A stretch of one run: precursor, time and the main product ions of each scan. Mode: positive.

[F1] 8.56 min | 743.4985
99.084 4
103.042 3
117.095 10
157.109 4
175.136 7
186.127 3
233.177 3
313.199 3
389.254 6
419.230 4
447.294 4
477.266 3
505.335 5
535.308 4
593.352 3
651.394 3
709.440 4
743.488 100

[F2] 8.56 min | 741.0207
99.085 45
103.043 40
117.094 100
157.108 28
157.126 35
175.136 69
186.127 34
233.175 62
313.201 30
389.250 38
447.292 44
477.268 33
496.336 28
505.332 49
593.353 30
709.442 29
737.504 74
737.997 37

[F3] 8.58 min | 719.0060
99.084 26
103.044 39
115.080 20
117.095 100
157.109 43
157.124 36
175.135 84
186.127 33
233.177 52
331.210 23
389.254 38
433.238 56
447.292 30
491.279 32
549.328 28
607.367 31
665.405 38
715.491 27

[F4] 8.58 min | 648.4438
87.050 50
117.094 69
131.072 34
175.136 46
313.199 27
331.209 31
337.232 45
389.254 40
403.227 25
447.294 47
461.270 28
505.330 33
563.386 36
612.413 100
612.915 81
613.421 67
645.465 44
646.478 26

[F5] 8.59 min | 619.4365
89.065 36
99.085 40
117.094 100
133.089 69
157.128 37
175.136 71
313.202 32
331.213 42
371.240 46
389.254 74
426.253 31
447.291 51
481.264 49
505.335 43
539.308 26
540.006 61
563.378 37
600.385 30

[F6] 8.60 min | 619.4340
87.049 26
89.065 38
99.085 28
115.079 27
117.095 100
133.088 27
175.135 71
177.113 26
313.199 44
331.207 30
371.240 31
389.249 50
447.292 59
481.259 28
505.330 37
539.303 34
540.003 29
597.343 40

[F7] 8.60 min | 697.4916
87.049 28
99.084 43
108.091 37
115.079 41
117.059 35
117.095 87
133.089 49
157.125 30
175.136 100
177.114 24
233.180 22
389.222 30
389.254 56
447.282 34
505.296 41
563.351 25
621.392 24
670.455 30

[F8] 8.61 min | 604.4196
89.065 44
99.084 30
117.095 100
133.090 36
175.134 43
177.114 24
313.199 44
331.211 24
369.355 32
389.253 55
437.234 35
447.293 52
448.296 20
495.278 23
505.327 29
549.358 21
563.377 24
578.369 21

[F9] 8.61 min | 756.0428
99.084 35
115.079 58
117.096 100
133.092 29
157.109 33
157.125 42
175.138 66
177.115 21
186.129 52
215.149 22
233.179 37
331.210 22
389.253 34
565.357 27
623.397 30
681.440 31
739.484 23
754.493 21

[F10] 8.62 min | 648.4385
115.079 16
117.094 18
133.088 13
157.107 20
175.138 20
389.250 26
447.297 21
461.272 17
505.333 14
519.315 14
563.381 14
612.416 100
612.920 71
613.425 33
645.076 29
645.416 33
645.465 17
645.747 16

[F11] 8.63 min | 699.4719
117.060 72
117.095 100
157.126 39
175.136 93
186.125 41
233.178 64
313.199 44
331.210 39
389.216 58
389.249 82
447.257 83
447.289 60
505.306 75
563.347 53
621.386 74
670.459 69
670.962 38
679.423 64

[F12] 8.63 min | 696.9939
81.036 21
99.084 30
108.089 22
117.058 24
117.095 100
157.107 36
157.125 22
175.135 65
186.127 38
389.219 29
389.252 33
447.256 33
447.292 29
505.300 34
563.346 25
621.388 30
670.460 35
679.426 24

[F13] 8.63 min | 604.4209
87.048 38
99.087 30
115.078 42
117.094 81
133.092 37
175.136 57
233.176 32
313.202 57
371.243 31
389.252 100
437.234 36
447.293 62
491.309 48
495.281 32
505.336 62
549.349 26
553.322 33
563.374 49

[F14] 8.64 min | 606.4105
117.095 100
133.089 34
175.134 49
177.116 30
331.208 53
371.242 33
389.254 71
404.236 38
433.268 34
437.238 40
447.294 83
448.297 33
491.300 41
505.337 60
549.347 50
553.319 42
603.406 30
604.378 32

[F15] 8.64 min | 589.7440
89.063 43
115.079 44
117.094 100
133.090 53
175.136 35
233.176 48
331.214 50
371.251 37
389.251 93
390.256 32
393.206 41
447.294 81
451.245 35
469.789 53
505.336 70
509.293 46
563.375 65
587.545 57

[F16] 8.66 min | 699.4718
81.037 30
117.059 57
117.096 100
157.107 35
157.127 46
175.137 76
186.128 31
371.242 31
389.218 59
389.254 66
447.263 46
447.289 58
505.304 63
563.345 58
621.377 39
670.460 27
670.961 34
679.423 62

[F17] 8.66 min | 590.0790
117.095 100
133.090 26
157.126 29
175.135 43
233.179 33
313.200 37
331.212 35
389.252 94
390.259 26
393.211 53
447.294 61
451.253 28
498.307 26
505.341 48
527.333 28
563.381 50
567.332 54
587.543 28

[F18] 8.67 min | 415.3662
95.089 3
123.084 2
151.079 100
152.082 11
165.094 3
177.093 6
191.110 23
192.115 4
205.125 7

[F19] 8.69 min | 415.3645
123.085 3
151.079 100
152.082 10
177.094 11
191.108 19
192.115 3
205.126 8

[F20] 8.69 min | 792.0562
87.049 29
99.085 26
115.081 35
117.095 100
157.124 29
175.136 83
186.129 20
233.178 37
313.200 20
331.209 22
389.251 36
447.293 32
505.336 22
563.378 22
579.343 26
695.422 28
753.461 28
788.532 25

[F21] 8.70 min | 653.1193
87.049 46
89.062 28
99.084 50
115.080 43
117.095 90
133.090 100
151.090 34
175.137 48
177.114 48
233.175 34
419.254 29
451.253 26
463.295 34
479.286 30
521.324 28
579.376 34
595.735 30
649.411 38

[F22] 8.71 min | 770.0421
87.049 27
99.085 32
103.044 25
115.079 29
117.095 100
157.107 34
157.126 42
175.137 89
186.128 26
233.178 42
389.251 33
419.223 27
447.294 43
505.335 30
593.349 31
651.396 30
709.438 32
767.479 38

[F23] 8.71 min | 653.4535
87.049 46
89.064 34
117.094 67
133.090 100
175.138 71
177.117 51
233.176 53
389.253 35
393.212 30
421.238 34
433.277 31
447.293 29
505.336 34
579.374 28
595.398 42
595.741 32
639.392 42
651.408 33

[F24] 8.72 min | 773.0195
99.085 3
115.080 3
117.095 10
175.137 9
186.130 3
233.178 3
389.252 5
419.222 4
447.293 6
477.267 3
505.338 5
535.307 4
563.377 3
593.351 3
651.398 5
709.435 4
767.479 3
773.010 100

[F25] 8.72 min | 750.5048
117.095 8
157.125 3
175.135 6
186.127 3
233.177 4
389.252 5
433.244 3
447.294 4
505.333 3
549.322 3
607.367 4
665.404 3
723.450 4
747.488 10
747.820 10
748.153 7
748.493 4
750.495 100

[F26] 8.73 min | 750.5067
117.095 100
157.108 34
157.125 38
175.136 72
186.127 42
233.176 34
375.199 34
389.252 61
433.243 45
447.295 50
505.336 32
549.327 36
665.409 46
723.449 45
747.488 97
747.823 99
748.156 72
748.494 34

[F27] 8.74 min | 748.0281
99.084 25
103.044 22
117.095 100
157.109 21
157.125 40
175.137 56
186.127 34
233.176 35
389.254 28
433.243 31
447.294 34
549.324 24
563.376 24
665.407 31
744.847 88
745.181 93
745.519 77
745.854 42

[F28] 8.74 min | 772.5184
99.084 4
115.079 3
117.095 11
157.109 4
175.135 6
186.126 4
233.176 4
389.252 5
419.229 3
447.295 4
477.266 4
505.337 3
563.375 3
593.352 3
651.393 3
709.441 3
767.478 5
772.509 100

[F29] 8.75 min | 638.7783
87.050 32
89.066 54
99.083 36
115.078 29
117.095 100
133.090 77
157.126 43
166.092 23
175.136 61
177.114 60
233.179 33
331.210 26
389.250 39
405.244 23
419.262 28
447.291 48
505.335 35
621.419 21

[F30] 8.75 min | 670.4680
87.049 25
99.085 29
117.095 80
157.108 23
157.128 30
175.136 79
186.129 23
233.178 36
313.201 47
331.209 40
389.253 78
447.295 96
448.296 36
505.337 100
506.344 33
563.375 59
621.421 53
622.424 25

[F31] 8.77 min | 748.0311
103.044 29
117.095 67
157.108 18
157.124 19
175.136 54
186.128 23
233.178 28
375.201 20
389.253 23
433.242 16
447.293 22
491.286 19
607.368 20
665.414 18
744.846 79
745.184 100
745.515 60
745.851 29

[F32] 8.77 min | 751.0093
103.044 36
117.094 98
157.107 43
175.136 96
233.177 44
375.203 36
389.251 55
433.243 44
447.297 65
491.283 63
549.326 56
563.377 42
607.363 40
665.418 51
747.489 48
747.820 100
748.156 52
748.490 59

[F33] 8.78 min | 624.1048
87.050 9
99.084 10
117.096 47
133.091 24
175.137 19
177.115 9
233.178 13
313.200 11
389.253 10
447.293 17
505.336 11
523.310 8
549.363 10
563.378 9
607.395 8
611.364 12
621.419 11
622.030 100

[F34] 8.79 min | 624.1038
115.080 13
117.095 37
133.090 29
144.082 12
157.126 13
175.137 26
177.114 16
233.176 12
371.242 12
389.253 23
437.242 12
447.293 21
505.335 15
540.006 13
563.379 13
611.363 13
621.417 24
622.031 100

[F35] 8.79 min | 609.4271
87.048 58
103.043 30
115.080 37
117.095 100
133.090 53
175.136 52
177.115 40
233.179 40
313.202 39
331.215 29
347.203 29
393.213 30
419.264 33
447.295 45
463.284 34
505.335 45
507.319 31
563.373 42

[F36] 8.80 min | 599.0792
115.079 9
117.095 22
175.137 13
233.177 13
331.213 11
371.239 14
389.253 14
393.208 10
447.295 20
505.336 16
537.294 10
595.333 9
595.359 10
596.057 87
596.394 100
596.727 53
597.060 30
597.391 9

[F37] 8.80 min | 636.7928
89.064 36
115.080 38
117.096 100
133.090 58
166.094 34
175.136 68
233.177 40
313.201 37
389.253 91
390.258 35
447.295 85
455.272 51
505.335 58
539.310 35
563.368 42
597.340 39
621.424 44
634.735 35

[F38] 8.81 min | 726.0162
87.049 26
99.085 29
108.090 21
115.078 21
117.059 32
117.095 100
157.125 40
175.135 84
186.126 23
233.177 45
389.216 23
447.268 26
447.293 46
505.330 45
563.373 29
621.392 23
679.425 32
699.481 23

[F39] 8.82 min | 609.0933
87.046 32
89.063 27
115.080 32
117.095 100
133.089 60
144.081 31
157.126 29
175.137 72
177.117 41
233.176 33
313.197 28
331.210 31
389.252 89
393.211 41
447.297 60
505.335 60
563.373 49
567.330 34

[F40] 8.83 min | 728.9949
99.084 25
117.058 40
117.096 100
157.108 38
157.124 32
175.136 74
186.127 44
233.176 38
389.219 43
389.255 61
447.259 53
447.292 53
505.301 44
505.331 44
563.345 40
621.384 49
679.425 41
699.475 29

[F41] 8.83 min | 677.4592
87.048 20
99.085 13
115.079 15
117.096 46
133.089 28
175.137 34
177.116 17
233.176 20
389.247 13
621.419 15
641.442 44
641.936 39
642.437 14
674.109 59
674.441 100
674.777 77
675.106 35
675.449 20

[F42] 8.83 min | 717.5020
87.048 17
99.084 36
108.090 18
115.078 42
117.058 26
117.095 100
133.090 31
157.125 44
175.099 28
175.137 49
186.126 16
233.177 48
389.217 42
447.257 32
505.303 44
563.344 27
621.390 31
714.477 21

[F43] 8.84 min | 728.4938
87.048 34
99.085 41
117.058 49
117.095 100
157.107 31
157.126 28
175.136 66
186.128 32
233.177 31
331.212 35
389.212 56
389.251 58
447.262 53
447.290 68
505.334 60
563.342 46
621.385 39
679.423 50

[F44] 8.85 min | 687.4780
89.063 35
99.084 35
108.091 32
115.078 64
117.095 100
133.091 86
157.125 51
175.135 88
177.116 75
233.180 33
355.267 32
407.227 42
419.258 33
437.236 29
579.366 31
653.405 33
667.427 35
669.408 35

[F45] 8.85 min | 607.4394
87.049 26
99.084 19
117.094 100
157.125 25
175.135 40
233.179 24
331.211 37
389.255 49
393.212 39
411.251 27
447.293 84
451.257 25
498.309 22
505.337 43
527.329 20
563.375 25
567.332 28
605.386 26

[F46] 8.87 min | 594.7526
89.063 36
115.080 31
117.094 91
133.090 39
157.127 32
175.137 45
313.205 34
331.209 53
349.184 62
371.245 30
389.254 100
407.223 33
447.291 93
505.332 82
506.336 33
563.378 51
581.353 46
592.375 33

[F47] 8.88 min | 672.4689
87.048 5
89.064 7
99.085 4
115.079 8
117.095 15
133.090 12
157.126 5
175.137 9
177.117 7
389.249 6
447.289 5
507.316 5
625.380 5
669.102 5
669.448 28
669.942 15
670.457 100
670.958 81

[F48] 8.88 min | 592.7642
89.063 27
99.085 26
117.095 79
157.127 28
175.137 69
233.177 31
313.200 26
331.205 31
349.183 53
371.242 39
389.251 74
418.256 26
447.293 100
465.268 26
505.327 82
523.308 39
563.376 56
581.349 38

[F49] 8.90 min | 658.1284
87.049 30
89.065 65
99.085 41
115.079 54
117.095 82
133.089 100
157.125 45
175.135 88
177.115 50
233.176 44
363.199 32
389.249 38
421.244 29
447.290 46
505.323 30
579.367 28
609.374 28
653.408 29

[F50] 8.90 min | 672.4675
89.064 11
99.084 10
115.079 11
117.095 22
133.088 20
157.126 10
166.094 8
175.136 15
177.116 13
233.177 11
389.251 8
563.376 7
669.088 7
669.446 23
669.760 9
669.953 20
670.456 100
670.957 75

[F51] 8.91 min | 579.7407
87.049 26
89.065 31
117.094 100
133.089 26
175.135 73
233.177 32
299.138 45
305.159 36
313.203 44
331.211 26
363.199 28
371.239 24
389.253 82
447.295 75
479.281 30
505.337 68
537.328 31
563.380 39

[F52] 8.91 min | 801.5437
99.083 33
103.043 43
117.095 100
157.109 46
157.125 48
175.136 81
186.127 32
233.177 46
389.251 77
419.225 34
447.291 69
477.268 37
505.334 58
535.308 36
593.351 44
651.393 46
709.434 59
767.474 62

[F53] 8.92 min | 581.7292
117.094 9
133.089 5
175.136 5
233.175 4
299.141 100
300.144 8
305.158 9
313.203 8
331.210 6
363.201 7
371.245 6
389.251 14
447.294 16
454.285 5
505.332 6
512.327 4
537.325 4
563.379 6

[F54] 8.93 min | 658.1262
87.050 43
89.064 37
99.086 42
115.078 31
117.095 100
133.091 69
157.124 32
175.136 93
233.177 54
389.255 44
447.290 40
505.332 45
563.374 35
621.413 35
637.411 33
639.397 34
655.382 30
655.427 35

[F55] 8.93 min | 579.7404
87.050 24
115.078 31
117.095 59
133.091 23
157.109 22
175.136 59
176.140 18
299.141 100
305.159 37
363.203 24
371.244 26
389.254 63
421.238 21
447.296 61
479.294 24
505.343 43
512.325 19
537.326 36

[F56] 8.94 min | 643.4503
89.064 52
99.084 41
117.095 100
133.091 89
144.080 47
157.124 55
175.136 66
177.117 49
233.178 36
389.253 45
447.294 56
505.338 45
551.340 31
563.367 41
579.372 34
623.397 39
639.388 41
640.420 52

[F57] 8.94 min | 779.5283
103.043 28
117.096 100
157.106 37
157.127 40
175.136 55
186.126 35
233.175 36
375.204 29
389.252 38
433.242 33
447.293 37
491.283 30
505.337 47
549.325 26
563.370 29
607.371 28
665.410 41
723.452 33

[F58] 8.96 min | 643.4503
89.063 30
99.084 33
115.078 28
117.095 100
133.090 46
157.124 37
175.135 72
177.116 37
233.180 27
389.253 47
433.270 23
447.293 52
477.302 25
505.333 42
521.337 23
579.369 26
621.412 26
640.426 26

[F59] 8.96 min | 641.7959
81.037 46
89.064 56
99.085 52
115.078 60
117.095 100
133.089 80
157.126 43
175.136 91
177.115 51
233.179 39
313.203 40
389.251 92
447.295 76
505.334 56
563.375 69
639.408 61
639.665 59
640.080 42

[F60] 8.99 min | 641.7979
115.080 33
117.095 100
133.090 42
175.137 54
177.117 32
233.177 27
389.251 65
433.278 27
437.236 38
447.294 51
495.278 26
505.335 46
520.327 25
563.377 35
611.370 29
621.419 27
639.411 31
640.076 27

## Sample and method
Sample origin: Mus musculus
Acquired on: impact
Method: LC-MS C18 positive ESI, maXis Impact
Infection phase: post
Extract: 50% methanol
Health: healthy
Time: day 64 post-infection
Latitude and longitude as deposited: 32.84 N, 117.26 W
Material: feces
Treatment: uninfected control
